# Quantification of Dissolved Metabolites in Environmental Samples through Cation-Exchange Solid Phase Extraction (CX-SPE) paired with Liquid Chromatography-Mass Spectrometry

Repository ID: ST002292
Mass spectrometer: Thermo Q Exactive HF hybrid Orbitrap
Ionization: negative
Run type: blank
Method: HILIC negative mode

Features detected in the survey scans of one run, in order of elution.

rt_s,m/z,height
651,155.946,2.2e5
651,141.000,1.5e5
651,292.892,1.5e5
651,118.951,4.5e4
651,124.001,4.4e4
651,250.145,3.9e4
652,61.027,7.0e4
652,211.036,6.1e4
652,227.137,4.8e4
653,61.002,1.8e5
653,167.053,6.7e4
654,136.936,6.0e4
654,61.010,4.1e4
655,99.044,2.0e5
656,148.062,4.5e4
657,138.019,1.6e5
657,94.997,4.6e4
660,61.004,4.8e4
662,61.996,3.1e5
662,207.992,6.5e4
663,114.935,1.2e5
663,112.039,4.5e4
663,137.071,4.1e4
664,229.018,3.0e5
664,114.004,2.0e5
664,184.020,9.3e4
664,159.004,6.6e4
664,199.007,6.2e4
664,167.053,5.3e4
664,364.889,4.0e4
665,90.009,2.1e5
665,116.024,1.1e5
665,158.072,5.3e4
665,224.094,5.0e4
665,185.046,4.7e4
665,122.071,4.3e4
665,155.036,4.2e4
666,200.986,1.2e5
666,300.904,6.8e4
666,212.134,6.5e4
